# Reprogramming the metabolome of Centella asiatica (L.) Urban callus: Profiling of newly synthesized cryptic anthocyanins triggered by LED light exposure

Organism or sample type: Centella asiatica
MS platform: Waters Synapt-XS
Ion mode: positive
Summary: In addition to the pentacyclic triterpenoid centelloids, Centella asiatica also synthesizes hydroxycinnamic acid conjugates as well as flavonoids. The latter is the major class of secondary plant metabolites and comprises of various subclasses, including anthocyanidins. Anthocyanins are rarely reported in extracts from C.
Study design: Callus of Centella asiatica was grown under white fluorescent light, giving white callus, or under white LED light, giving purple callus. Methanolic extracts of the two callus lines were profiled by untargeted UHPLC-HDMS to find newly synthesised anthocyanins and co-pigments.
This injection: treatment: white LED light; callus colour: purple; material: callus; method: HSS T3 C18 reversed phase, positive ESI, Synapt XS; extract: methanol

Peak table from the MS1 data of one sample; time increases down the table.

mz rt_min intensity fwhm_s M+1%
224.146 4.44 3.0e2 6 -
371.275 4.46 3.0e2 2 -
228.191 4.47 5.0e2 5 -
195.134 4.47 2.4e2 2 -
182.999 4.48 2.6e2 2 -
200.007 4.48 2.7e2 3 -
355.237 4.48 2.0e2 3 -
158.975 4.49 3.8e2 20 -
200.649 4.49 2.8e2 4 -
432.236 4.50 2.8e2 4 -
200.003 4.50 2.3e2 2 -
270.174 4.51 2.2e2 1 -
258.166 4.53 2.4e2 6 -
226.138 4.55 2.9e2 6 -
253.153 4.55 2.6e2 3 -
224.147 4.56 3.2e2 13 -
280.120 4.56 2.5e2 9 -
224.150 4.57 3.0e2 5 -
310.084 4.57 2.4e2 4 -
364.194 4.57 2.7e2 3 -
270.179 4.58 6.0e2 7 -
213.105 4.58 4.8e2 5 -
200.006 4.58 2.9e2 4 -
171.165 4.59 3.0e2 10 -
253.150 4.60 3.3e2 7 -
569.263 4.60 2.1e2 4 -
253.153 4.60 3.4e2 3 -
333.086 4.60 2.2e2 6 -
252.168 4.61 3.1e2 9 -
310.088 4.62 2.0e2 5 -
194.135 4.62 5.5e2 10 -
158.016 4.63 3.3e2 24 -
249.079 4.64 3.8e2 2 -
200.007 4.64 2.7e2 7 -
345.130 4.65 3.6e2 5 -
187.142 4.65 2.7e2 9 -
183.001 4.65 3.1e2 10 -
375.149 4.66 3.2e2 2 -
228.186 4.66 2.9e2 3 -
228.188 4.66 2.7e2 4 -
249.083 4.67 4.8e2 5 -
538.171 4.67 2.2e2 4 -
313.161 4.67 2.9e2 6 -
338.210 4.67 2.1e2 1 -
203.159 4.67 2.1e2 1 -
280.119 4.68 2.9e2 5 -
333.090 4.68 2.7e2 2 -
171.161 4.68 2.0e2 2 -
611.234 4.68 2.0e2 6 40
310.090 4.68 2.0e2 5 -
167.106 4.68 2.2e2 4 -
231.069 4.69 4.1e2 8 -
358.137 4.70 3.1e2 3 -
333.087 4.70 2.5e2 5 -
364.194 4.71 6.3e2 11 -
259.151 4.71 5.4e2 5 -
313.156 4.72 2.4e2 3 -
504.211 4.73 2.8e2 5 -
280.121 4.73 2.7e2 9 -
171.164 4.73 2.5e2 8 -
213.105 4.74 2.0e2 4 -
228.070 4.75 2.9e2 4 -
275.131 4.75 2.3e2 2 -
224.146 4.75 2.3e2 3 -
231.070 4.76 2.7e2 2 -
252.170 4.76 2.3e2 2 -
286.105 4.78 3.2e2 2 -
286.100 4.78 3.2e2 5 -
247.149 4.79 4.6e2 4 -
418.242 4.81 3.0e2 3 -
374.139 4.82 3.6e2 2 -
247.145 4.82 2.9e2 3 -
224.147 4.82 2.0e2 5 -
121.093 4.85 3.3e2 4 -
207.132 4.85 4.4e2 9 -
508.248 4.85 3.0e2 6 -
418.241 4.86 3.1e2 2 -
364.197 4.86 2.9e2 5 -
317.113 4.87 2.8e2 5 -
196.131 4.87 2.3e2 2 -
194.142 4.88 3.8e2 7 -
520.254 4.88 3.2e2 3 -
520.244 4.88 3.4e2 5 42
312.158 4.88 2.2e2 2 -
504.208 4.88 2.2e2 5 -
196.135 4.89 2.8e2 13 -
247.150 4.89 2.3e2 3 -
461.230 4.90 2.9e2 3 -
500.224 4.91 2.8e2 3 -
280.118 4.91 2.4e2 3 -
200.009 4.91 2.1e2 2 -
171.166 4.92 2.5e2 3 -
280.122 4.92 2.5e2 3 -
374.141 4.92 2.0e2 6 -
254.216 4.94 2.7e2 1 -
224.150 4.95 2.4e2 7 -
520.247 4.96 2.6e2 5 -
504.206 4.96 2.2e2 3 -
418.245 4.99 6.3e2 5 30
472.191 4.99 3.2e2 2 -
472.179 5.00 2.5e2 2 -
382.153 5.00 3.2e2 3 -
171.163 5.01 2.2e2 1 -
275.132 5.02 3.8e2 3 -
270.179 5.02 2.3e2 4 -
194.139 5.02 3.4e2 8 -
275.136 5.03 4.0e2 4 -
504.213 5.03 3.9e2 5 -
194.136 5.03 2.6e2 2 -
382.144 5.05 2.1e2 2 -
347.175 5.06 4.9e2 8 -
200.006 5.07 3.3e2 11 -
194.136 5.07 2.9e2 4 -
281.175 5.08 6.4e2 5 -
280.123 5.09 2.7e2 4 -
275.134 5.10 3.1e2 3 -
263.162 5.10 2.4e2 5 -
194.134 5.10 2.8e2 8 -
382.150 5.10 2.6e2 6 -
419.176 5.11 5.8e2 12 -
228.071 5.12 2.2e2 2 -
354.313 5.12 2.1e2 3 -
255.189 5.15 2.5e2 1 -
389.238 5.15 2.1e2 3 -
187.142 5.15 2.5e2 2 -
226.137 5.16 2.2e2 4 -
311.152 5.16 2.0e2 4 -
202.126 5.16 4.8e2 10 -
281.173 5.17 3.4e2 2 -
200.006 5.20 3.6e2 10 -
224.111 5.21 2.0e2 6 -
420.174 5.21 2.0e2 2 -
221.110 5.23 3.1e2 4 -
291.669 5.23 2.4e2 1 -
366.205 5.24 3.2e2 3 -
295.201 5.24 3.2e2 3 -
280.116 5.24 2.2e2 2 -
247.145 5.25 2.1e2 4 -
171.161 5.26 2.2e2 3 -
366.211 5.26 2.1e2 2 -
418.175 5.27 3.8e2 2 -
247.139 5.27 2.7e2 5 -
254.183 5.28 4.5e2 9 -
171.164 5.29 2.6e2 28 -
291.674 5.29 3.0e2 4 -
366.206 5.29 2.6e2 4 -
298.138 5.29 5.5e2 3 27
152.069 5.29 2.2e2 2 -
295.205 5.29 2.0e2 3 -
194.139 5.30 2.3e2 1 -
261.112 5.30 2.0e2 4 -
298.142 5.31 4.6e2 4 -
200.006 5.31 3.1e2 4 -
174.144 5.31 1.9e2 3 -
191.009 5.32 2.1e2 7 -
322.142 5.33 2.9e2 3 -
291.673 5.33 3.1e2 2 -
183.003 5.33 2.5e2 5 -
188.144 5.35 2.6e2 4 -
158.017 5.36 3.6e2 35 -
291.675 5.37 3.1e2 1 -
323.154 5.37 2.5e2 2 -
415.218 5.39 2.8e2 4 -
343.265 5.40 3.2e2 2 -
200.005 5.40 3.6e2 18 -
194.134 5.41 2.5e2 11 -
254.190 5.41 2.4e2 2 -
158.975 5.42 3.4e2 16 -
187.143 5.42 2.3e2 8 -
200.005 5.42 3.6e2 18 -
423.235 5.42 4.8e2 8 -
280.119 5.43 2.5e2 5 -
343.262 5.43 2.3e2 3 -
403.212 5.44 2.4e2 5 -
260.181 5.45 2.6e2 5 -
243.102 5.46 4.3e2 3 -
347.133 5.46 2.0e2 6 -
227.125 5.47 3.7e2 2 -
224.147 5.47 2.6e2 3 -
190.127 5.47 2.5e2 3 -
194.136 5.48 2.4e2 4 -
190.123 5.49 3.2e2 3 -
227.121 5.49 3.9e2 2 -
280.122 5.49 2.7e2 3 -
215.122 5.49 3.2e2 5 -
391.114 5.49 2.0e2 2 -
328.167 5.50 4.5e2 5 -
255.169 5.50 2.7e2 2 -
183.006 5.50 2.0e2 2 -
166.102 5.51 2.4e2 5 -
171.165 5.51 2.6e2 9 -
247.188 5.52 6.4e2 6 -
194.134 5.52 2.3e2 6 -
227.122 5.52 2.4e2 3 -
190.125 5.52 2.1e2 2 -
255.164 5.53 3.0e2 2 -
171.163 5.54 2.2e2 2 -
316.112 5.54 3.0e2 6 -
280.119 5.54 2.6e2 2 -
200.008 5.54 2.2e2 2 -
